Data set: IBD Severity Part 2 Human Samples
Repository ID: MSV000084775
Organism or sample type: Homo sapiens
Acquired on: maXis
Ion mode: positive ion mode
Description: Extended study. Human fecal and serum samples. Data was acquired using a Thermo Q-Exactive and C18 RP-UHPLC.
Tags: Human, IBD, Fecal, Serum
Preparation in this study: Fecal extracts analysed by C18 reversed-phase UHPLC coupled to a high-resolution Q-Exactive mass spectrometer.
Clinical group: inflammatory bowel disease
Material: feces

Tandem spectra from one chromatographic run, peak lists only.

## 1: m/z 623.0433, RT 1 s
peakList = {
    125.9920: 3,
    269.9386: 3,
    287.9494: 3,
    289.9430: 8,
    290.9267: 4,
    291.9405: 4,
    331.9543: 12,
    333.9508: 3,
    351.9606: 7,
    353.9556: 5,
    393.9715: 21,
    395.9659: 5,
    413.9768: 14,
    414.9789: 3,
    415.9735: 15,
    455.9880: 18,
    457.9855: 8,
    475.9939: 22,
    477.9904: 41,
    478.9879: 4,
    540.0064: 100,
    541.0078: 13,
    558.0173: 36,
    559.0229: 4
}

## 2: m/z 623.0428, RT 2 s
peakList = {
    287.9456: 5,
    331.9548: 6,
    351.9631: 4,
    393.9720: 20,
    413.9769: 14,
    415.9732: 13,
    455.9880: 19,
    457.9823: 6,
    475.9944: 18,
    477.9911: 42,
    540.0056: 100,
    541.0099: 15,
    558.0183: 35
}

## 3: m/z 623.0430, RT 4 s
peakList = {
    289.9445: 7,
    331.9524: 10,
    351.9601: 8,
    393.9708: 19,
    395.9654: 5,
    413.9787: 13,
    415.9777: 11,
    455.9879: 17,
    457.9875: 5,
    475.9940: 20,
    477.9878: 42,
    478.9866: 5,
    540.0057: 100,
    541.0118: 12,
    558.0158: 37
}

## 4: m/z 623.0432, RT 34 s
peakList = {
    269.9369: 4,
    289.9442: 6,
    331.9541: 7,
    351.9614: 7,
    353.9550: 4,
    393.9690: 19,
    395.9685: 6,
    413.9770: 11,
    415.9741: 7,
    455.9874: 16,
    457.9824: 4,
    475.9935: 16,
    477.9890: 36,
    478.9887: 5,
    540.0060: 100,
    541.0103: 11,
    558.0154: 37,
    559.0199: 4
}

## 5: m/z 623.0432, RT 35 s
peakList = {
    289.9454: 8,
    331.9544: 7,
    351.9606: 5,
    393.9727: 17,
    413.9795: 13,
    415.9749: 12,
    455.9865: 17,
    457.9873: 6,
    475.9943: 19,
    477.9884: 37,
    540.0075: 100,
    541.0082: 10,
    558.0172: 32
}

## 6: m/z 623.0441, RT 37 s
peakList = {
    289.9444: 5,
    331.9547: 8,
    351.9625: 5,
    393.9679: 15,
    413.9778: 10,
    415.9739: 11,
    455.9864: 14,
    457.9838: 5,
    475.9943: 15,
    477.9889: 36,
    478.9834: 4,
    540.0060: 100,
    541.0063: 8,
    558.0175: 33
}

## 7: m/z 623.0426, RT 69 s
peakList = {
    125.9915: 5,
    289.9464: 5,
    331.9539: 10,
    351.9594: 7,
    353.9545: 5,
    393.9710: 16,
    413.9766: 11,
    415.9721: 17,
    455.9882: 16,
    457.9854: 6,
    475.9934: 19,
    477.9887: 31,
    540.0065: 100,
    541.0095: 14,
    558.0186: 30
}

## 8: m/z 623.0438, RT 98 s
peakList = {
    331.9546: 8,
    351.9624: 5,
    353.9588: 5,
    373.9630: 5,
    393.9718: 21,
    413.9762: 14,
    415.9742: 18,
    455.9859: 15,
    457.9849: 9,
    475.9907: 17,
    477.9869: 30,
    478.9953: 4,
    540.0062: 100,
    541.0058: 15,
    558.0153: 25
}

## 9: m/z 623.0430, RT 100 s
peakList = {
    289.9406: 6,
    331.9544: 5,
    351.9635: 4,
    353.9578: 5,
    373.9627: 5,
    393.9724: 21,
    413.9762: 12,
    415.9718: 11,
    455.9872: 14,
    457.9843: 6,
    475.9945: 22,
    477.9887: 34,
    478.9787: 4,
    540.0067: 100,
    541.0076: 13,
    558.0161: 39
}

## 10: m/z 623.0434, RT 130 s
peakList = {
    331.9569: 8,
    351.9582: 7,
    393.9698: 17,
    413.9756: 9,
    415.9711: 15,
    455.9852: 14,
    475.9940: 19,
    477.9891: 35,
    478.9864: 4,
    540.0062: 100,
    541.0089: 11,
    558.0152: 36,
    559.0222: 5
}

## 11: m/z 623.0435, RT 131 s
peakList = {
    289.9444: 6,
    331.9520: 11,
    351.9597: 7,
    393.9709: 20,
    395.9693: 6,
    413.9765: 16,
    415.9700: 15,
    455.9862: 20,
    457.9856: 8,
    475.9922: 22,
    477.9904: 45,
    478.9907: 5,
    540.0073: 100,
    541.0101: 10,
    558.0173: 36,
    602.0211: 5
}

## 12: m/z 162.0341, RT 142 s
peakList = {
    84.9606: 7,
    89.0391: 22,
    113.9634: 7,
    116.0495: 51,
    117.0540: 9,
    128.0491: 10,
    144.0446: 100,
    145.0497: 11,
    146.0600: 13,
    148.0386: 25,
    160.0426: 12
}

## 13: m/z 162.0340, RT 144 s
peakList = {
    84.9608: 5,
    89.0394: 45,
    113.9640: 7,
    116.0493: 28,
    133.0521: 6,
    134.0598: 7,
    144.0458: 100,
    145.0443: 10,
    148.0398: 12
}

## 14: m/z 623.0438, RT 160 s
peakList = {
    289.9450: 5,
    329.9600: 5,
    331.9527: 6,
    351.9603: 8,
    353.9539: 8,
    393.9691: 20,
    413.9757: 12,
    415.9742: 12,
    455.9863: 20,
    457.9827: 7,
    475.9948: 19,
    477.9890: 35,
    478.9914: 6,
    540.0067: 100,
    541.0082: 14,
    558.0153: 31
}

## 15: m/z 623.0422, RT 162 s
peakList = {
    289.9430: 7,
    331.9528: 8,
    351.9613: 8,
    373.9661: 4,
    393.9691: 17,
    413.9826: 9,
    415.9749: 14,
    455.9857: 18,
    457.9818: 5,
    475.9924: 21,
    477.9896: 43,
    540.0062: 100,
    541.0090: 13,
    558.0175: 32,
    602.0276: 5
}

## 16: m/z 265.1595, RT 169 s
peakList = {
    70.0652: 5,
    84.0426: 5,
    84.0797: 5,
    84.9562: 5,
    85.0848: 4,
    91.0521: 4,
    96.0789: 4,
    98.9732: 4,
    103.0537: 28,
    120.0808: 100,
    121.0828: 12,
    123.0449: 11,
    124.1179: 3,
    208.1350: 4
}

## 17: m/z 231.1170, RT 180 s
peakList = {
    70.0654: 3,
    84.9597: 5,
    91.0545: 6,
    103.0526: 5,
    115.0534: 11,
    116.0604: 6,
    117.0576: 2,
    118.0641: 11,
    119.0687: 3,
    128.0530: 4,
    129.0685: 6,
    130.0658: 35,
    131.0678: 6,
    132.0792: 2,
    134.9424: 2,
    142.0668: 5,
    143.0728: 100,
    144.0780: 27,
    146.0589: 13,
    154.0663: 13,
    156.0799: 23,
    157.0876: 19,
    158.0958: 78,
    159.1000: 12,
    167.0729: 14,
    168.0814: 40,
    169.0836: 6,
    170.0668: 3,
    170.0930: 5,
    171.0342: 3
}

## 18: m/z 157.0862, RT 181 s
peakList = {
    74.9293: 5,
    89.0375: 9,
    90.0451: 15,
    91.0535: 5,
    102.0456: 11,
    115.0542: 88,
    116.0591: 16,
    117.0583: 24,
    128.0506: 14,
    130.0661: 24,
    142.0641: 21,
    143.0726: 100,
    144.0787: 10
}

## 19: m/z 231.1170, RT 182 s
peakList = {
    74.0242: 3,
    91.0539: 4,
    93.0565: 1,
    103.0540: 2,
    115.0542: 8,
    116.0605: 3,
    117.0580: 8,
    118.0650: 13,
    119.0685: 1,
    128.0603: 3,
    129.0695: 5,
    130.0651: 32,
    131.0705: 4,
    132.0808: 2,
    141.0694: 4,
    142.0662: 6,
    143.0728: 100,
    144.0785: 16,
    145.0822: 1,
    146.0602: 7,
    154.0651: 13,
    155.0694: 3,
    156.0806: 23,
    157.0880: 14,
    158.0964: 71,
    159.0994: 7,
    167.0727: 16,
    168.0804: 33,
    169.0838: 5,
    170.0603: 1,
    172.0754: 2,
    188.0712: 1,
    196.0755: 1
}

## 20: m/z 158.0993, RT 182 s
peakList = {
    77.0388: 6,
    89.0388: 17,
    90.0479: 15,
    91.0530: 7,
    102.0455: 5,
    103.0536: 8,
    115.0545: 92,
    116.0507: 8,
    117.0582: 27,
    126.0450: 3,
    128.0486: 19,
    129.0487: 4,
    129.0702: 6,
    130.0635: 8,
    139.0540: 3,
    141.0715: 5,
    142.0646: 42,
    143.0732: 100,
    144.0765: 10,
    154.0627: 3,
    156.0822: 14,
    158.0955: 7
}

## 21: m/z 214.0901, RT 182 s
peakList = {
    55.0187: 4,
    84.9597: 15,
    90.9037: 3,
    115.0525: 12,
    127.0527: 3,
    128.0502: 11,
    130.0630: 11,
    131.0640: 3,
    141.0672: 6,
    143.0733: 5,
    144.0773: 4,
    146.0598: 3,
    154.0641: 42,
    155.0684: 4,
    166.0668: 4,
    167.0726: 75,
    168.0797: 100,
    169.0829: 17,
    170.0930: 3,
    196.0805: 3
}

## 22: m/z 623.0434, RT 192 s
peakList = {
    267.9413: 4,
    289.9420: 6,
    331.9542: 8,
    353.9562: 6,
    393.9733: 14,
    395.9655: 5,
    413.9781: 14,
    415.9749: 16,
    455.9898: 13,
    457.9838: 4,
    475.9948: 19,
    477.9917: 37,
    478.9929: 5,
    540.0068: 100,
    541.0117: 10,
    558.0175: 39
}

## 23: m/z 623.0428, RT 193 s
peakList = {
    287.9498: 6,
    289.9408: 6,
    309.9529: 5,
    331.9525: 7,
    351.9618: 6,
    373.9649: 5,
    393.9699: 22,
    395.9665: 5,
    413.9720: 12,
    415.9727: 12,
    455.9883: 16,
    457.9843: 6,
    475.9918: 26,
    477.9891: 39,
    478.9762: 5,
    540.0056: 100,
    541.0087: 12,
    558.0156: 34
}

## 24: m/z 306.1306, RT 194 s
peakList = {
    136.0560: 15,
    156.0766: 7,
    174.0590: 8,
    176.0739: 14,
    189.0444: 10,
    190.0545: 15,
    201.0617: 6,
    203.0662: 14,
    204.0270: 8,
    204.0698: 13,
    205.0426: 5,
    215.1008: 6,
    217.0414: 100,
    217.1140: 7,
    218.0484: 35,
    218.0821: 6,
    227.0657: 12,
    230.0458: 7,
    235.0551: 7,
    245.0706: 20,
    245.1080: 19,
    263.0855: 11,
    268.1073: 39,
    269.1104: 9,
    271.0888: 12,
    286.1162: 6,
    288.1121: 49,
    289.1147: 18,
    298.8806: 5
}

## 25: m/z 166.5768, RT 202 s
peakList = {
    84.9593: 30,
    89.0373: 6,
    109.0464: 18,
    116.0496: 22,
    124.0541: 5,
    128.0485: 19,
    129.0468: 7,
    130.0483: 4,
    132.0232: 13,
    134.0434: 21,
    135.0480: 30,
    136.0556: 100,
    137.0567: 6,
    144.0532: 7,
    148.0551: 59,
    149.0567: 7,
    150.0683: 3,
    151.0648: 6,
    152.0505: 3,
    152.0714: 3,
    154.0670: 6,
    155.0600: 37,
    158.0398: 8,
    160.0405: 3,
    161.0267: 19,
    161.0498: 8,
    163.0671: 66,
    164.0714: 8
}

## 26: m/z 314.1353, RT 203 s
peakList = {
    84.9604: 2,
    122.0595: 1,
    202.0257: 2,
    203.0611: 4,
    215.0939: 2,
    218.0494: 1,
    231.0571: 100,
    232.0607: 16,
    233.0605: 1,
    249.0673: 2,
    253.0796: 2
}

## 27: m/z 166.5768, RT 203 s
peakList = {
    84.9595: 100,
    107.0321: 5,
    109.0457: 11,
    116.0510: 6,
    122.0393: 6,
    123.0116: 6,
    128.0497: 19,
    132.0259: 9,
    133.0321: 14,
    134.0399: 9,
    134.0586: 16,
    135.0477: 9,
    136.0553: 67,
    137.0597: 8,
    142.0278: 6,
    146.0382: 6,
    148.0563: 36,
    149.0546: 7,
    154.0634: 9,
    155.0592: 28,
    159.0538: 6,
    160.0450: 9,
    161.0262: 24,
    161.0477: 8,
    162.0325: 6,
    163.0672: 56,
    164.0689: 19
}

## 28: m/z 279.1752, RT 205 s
peakList = {
    84.9608: 6,
    93.0692: 3,
    103.0543: 21,
    120.0807: 100,
    121.0845: 11,
    183.9128: 2,
    211.0998: 2
}

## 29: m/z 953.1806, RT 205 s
peakList = {
    315.1293: 3,
    332.1411: 100,
    333.1415: 17,
    547.5450: 3,
    622.0301: 16,
    708.1556: 3,
    748.7079: 3
}

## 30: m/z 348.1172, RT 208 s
peakList = {
    84.0472: 5,
    84.0809: 6,
    247.0271: 100,
    248.0299: 14,
    249.0267: 14,
    276.0578: 5,
    278.0494: 5,
    294.1237: 6,
    302.1123: 5,
    312.1299: 7,
    330.1012: 47,
    331.1034: 14,
    332.1017: 21,
    333.0993: 12
}
